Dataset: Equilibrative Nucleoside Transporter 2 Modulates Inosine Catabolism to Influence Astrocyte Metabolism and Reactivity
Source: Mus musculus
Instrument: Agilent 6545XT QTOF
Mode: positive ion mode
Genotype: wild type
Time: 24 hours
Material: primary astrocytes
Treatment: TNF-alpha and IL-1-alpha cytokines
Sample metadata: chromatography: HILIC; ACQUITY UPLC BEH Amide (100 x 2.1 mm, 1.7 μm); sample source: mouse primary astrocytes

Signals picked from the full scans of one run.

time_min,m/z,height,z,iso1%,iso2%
2.36,246.067,1.2e3,-,-,-
2.36,306.049,1.1e3,-,-,-
2.36,222.084,9.9e2,-,-,-
2.36,213.032,7.5e2,-,-,-
2.36,250.080,7.4e2,-,-,-
2.36,228.098,7.4e2,-,-,-
2.36,168.011,7.1e2,-,-,-
2.36,98.006,5.5e2,-,-,-
2.36,102.001,3.9e2,-,-,-
2.36,377.184,3.6e2,-,-,-
2.36,179.107,3.4e2,-,-,-
2.36,216.081,3.3e2,-,-,-
2.36,58.995,2.6e2,-,-,-
2.37,196.006,1.4e3,-,-,-
2.37,219.043,7.8e2,-,-,-
2.37,210.196,4.6e2,-,-,-
2.37,324.006,3.8e2,-,-,-
2.37,255.041,3.7e2,-,-,-
2.37,195.122,3.2e2,-,-,-
2.37,126.055,3.1e2,-,-,-
2.37,80.050,2.9e2,-,-,-
2.38,386.083,1.4e3,-,-,-
2.38,233.058,5.6e2,-,-,-
2.38,81.913,3.0e2,-,-,-
2.38,90.055,7.4e2,-,-,-
2.38,158.050,3.4e2,-,-,-
2.39,202.106,9.1e2,-,-,-
2.39,184.097,6.7e2,-,-,-
2.39,159.059,6.1e2,-,-,-
2.39,231.084,4.8e2,-,-,-
2.39,103.039,3.9e2,-,-,-
2.39,125.060,3.5e2,-,-,-
2.39,59.049,3.1e2,-,-,-
2.39,229.229,2.4e2,-,-,-
2.40,223.021,1.3e3,-,-,-
2.40,122.096,8.1e2,-,-,-
2.40,154.133,4.4e2,-,-,-
2.40,337.141,3.8e2,-,-,-
2.40,124.025,2.9e2,-,-,-
2.41,197.176,4.6e2,-,-,-
2.41,228.194,4.0e2,-,-,-
2.41,150.111,2.5e2,-,-,-
2.42,156.139,4.9e2,-,-,-
2.42,209.101,4.4e2,-,-,-
2.42,89.059,3.6e2,-,-,-
2.43,144.927,1.2e3,-,-,-
2.43,160.901,4.7e2,-,-,-
2.43,266.074,3.9e2,-,-,-
2.43,83.085,3.1e2,-,-,-
2.43,304.899,2.8e2,-,-,-
2.43,199.194,2.8e2,-,-,-
2.43,105.953,2.8e2,-,-,-
2.45,143.026,1.0e3,-,-,-
2.45,193.119,9.9e2,-,-,-
2.47,209.053,1.0e3,-,-,-
2.47,169.061,5.4e2,-,-,-
2.48,130.142,8.6e2,-,-,-
2.48,314.078,7.9e2,-,-,-
2.48,156.029,5.9e2,-,-,-
2.48,162.014,4.8e2,-,-,-
2.48,229.063,4.7e2,-,-,-
2.48,196.143,4.7e2,-,-,-
2.48,113.115,4.4e2,-,-,-
2.48,195.122,3.5e2,-,-,-
2.48,116.125,3.0e2,-,-,-
2.48,91.054,1.2e3,-,-,-
2.48,93.034,7.5e2,-,-,-
2.48,99.099,7.1e2,-,-,-
2.48,275.979,6.6e2,-,-,-
2.48,234.090,6.4e2,-,-,-
2.48,118.065,4.7e2,-,-,-
2.48,183.102,4.6e2,-,-,-
2.48,274.085,4.6e2,-,-,-
2.48,169.133,3.6e2,-,-,-
2.48,261.054,3.0e2,-,-,-
2.49,141.010,1.2e3,-,-,-
2.49,497.022,7.3e2,-,-,-
2.49,171.021,5.7e2,-,-,-
2.49,80.050,5.6e2,-,-,-
2.49,118.041,5.1e2,-,-,-
2.49,243.133,4.4e2,-,-,-
2.49,499.019,4.3e2,-,-,-
2.49,408.178,3.9e2,-,-,-
2.49,148.039,3.8e2,-,-,-
2.50,82.065,1.3e3,-,-,-
2.50,337.142,8.8e2,-,-,-
2.50,131.007,8.3e2,-,-,-
2.50,182.004,7.2e2,-,-,-
2.50,172.181,6.1e2,-,-,-
2.50,359.123,5.8e2,-,-,-
2.50,108.044,5.7e2,-,-,-
2.50,137.097,5.6e2,-,-,-
2.50,143.007,5.3e2,-,-,-
2.50,231.025,5.2e2,-,-,-
2.50,116.050,4.2e2,-,-,-
2.50,117.057,4.0e2,-,-,-
2.50,189.086,3.6e2,-,-,-
2.50,148.097,3.6e2,-,-,-
2.50,211.134,3.6e2,-,-,-
2.50,253.118,2.9e2,-,-,-
2.51,391.284,8.2e2,-,-,-
2.51,143.154,8.1e2,-,-,-
2.51,156.077,6.7e2,-,-,-
2.51,108.056,5.5e2,-,-,-
2.51,228.194,5.2e2,-,-,-
2.51,228.006,4.6e2,-,-,-
2.51,140.126,4.5e2,-,-,-
2.51,154.086,4.4e2,-,-,-
2.51,226.107,3.9e2,-,-,-
2.51,95.049,3.1e2,-,-,-
2.51,400.349,2.9e2,-,-,-
2.52,115.076,8.6e2,-,-,-
2.52,85.065,4.7e2,-,-,-
2.52,353.115,3.4e2,-,-,-
2.52,179.107,3.3e2,-,-,-
2.52,212.128,2.8e2,-,-,-
2.53,159.065,9.5e2,-,-,-
2.53,225.206,5.2e2,-,-,-
2.53,134.118,5.1e2,-,-,-
2.53,159.120,4.9e2,-,-,-
2.53,103.012,4.8e2,-,-,-
2.53,120.044,4.6e2,-,-,-
2.53,119.049,2.7e2,-,-,-
2.53,125.071,7.6e2,-,-,-
2.53,180.077,7.1e2,-,-,-
2.53,96.056,7.0e2,-,-,-
2.53,417.095,6.9e2,-,-,-
2.53,147.169,5.7e2,-,-,-
2.53,75.986,4.1e2,-,-,-
2.54,281.988,7.7e2,-,-,-
2.54,153.091,7.1e2,-,-,-
2.54,87.045,6.1e2,-,-,-
2.54,96.068,5.8e2,-,-,-
2.54,90.110,5.2e2,-,-,-
2.54,114.092,4.6e2,-,-,-
2.54,75.001,4.3e2,-,-,-
2.54,297.961,3.1e2,-,-,-
2.55,116.016,1.4e3,-,-,-
2.55,103.039,5.3e2,-,-,-
2.55,112.076,5.3e2,-,-,-
2.55,259.166,4.4e2,-,-,-
2.55,81.913,2.8e2,-,-,-
2.56,374.023,1.3e3,-,-,-
2.56,394.120,1.1e3,-,-,-
2.56,122.096,6.9e2,-,-,-
2.56,205.994,5.7e2,-,-,-
2.56,391.073,5.3e2,-,-,-
2.56,100.022,5.2e2,-,-,-
2.57,98.975,1.4e3,-,-,-
2.57,217.028,1.3e3,-,-,-
2.57,86.006,4.5e2,-,-,-
2.57,210.196,4.5e2,-,-,-
2.57,237.036,4.1e2,-,-,-
2.57,88.076,3.5e2,-,-,-
2.57,202.105,3.2e2,-,-,-
2.58,93.044,7.1e2,-,-,-
2.58,266.992,4.7e2,-,-,-
2.58,176.092,3.6e2,-,-,-
2.58,283.070,9.4e2,-,-,-
2.58,155.081,9.0e2,-,-,-
2.58,297.159,7.4e2,-,-,-
2.58,173.091,6.5e2,-,-,-
2.58,212.102,3.7e2,-,-,-
2.58,147.988,3.2e2,-,-,-
2.59,241.079,1.2e3,-,-,-
2.59,219.097,7.9e2,-,-,-
2.59,109.039,7.9e2,-,-,-
2.59,100.040,7.4e2,-,-,-
2.59,160.097,5.8e2,-,-,-
2.59,144.065,4.9e2,-,-,-
2.59,137.070,4.2e2,-,-,-
2.59,241.002,3.9e2,-,-,-
2.59,102.091,3.7e2,-,-,-
2.59,172.096,3.1e2,-,-,-
2.59,89.059,3.1e2,-,-,-
2.59,276.143,2.8e2,-,-,-
2.60,100.076,9.9e2,-,-,-
2.60,183.103,6.2e2,-,-,-
2.60,88.039,6.1e2,-,-,-
2.60,228.090,5.7e2,-,-,-
2.60,124.086,5.5e2,-,-,-
2.60,71.086,3.6e2,-,-,-
2.60,218.113,3.4e2,-,-,-
2.60,255.195,2.9e2,-,-,-
2.61,128.070,7.8e2,-,-,-
2.61,139.075,7.7e2,-,-,-
2.61,121.101,6.8e2,-,-,-
2.61,155.108,4.7e2,-,-,-
2.61,126.055,3.7e2,-,-,-
2.61,75.055,3.4e2,-,-,-
2.61,435.104,2.8e2,-,-,-
2.62,436.089,7.4e2,-,-,-
2.62,425.362,7.1e2,-,-,-
2.62,127.075,6.8e2,-,-,-
2.62,155.070,5.5e2,-,-,-
2.62,226.180,3.5e2,-,-,-
2.62,57.070,2.9e2,-,-,-
2.63,109.101,7.8e2,-,-,-
2.63,140.069,5.8e2,-,-,-
2.63,169.133,3.7e2,-,-,-
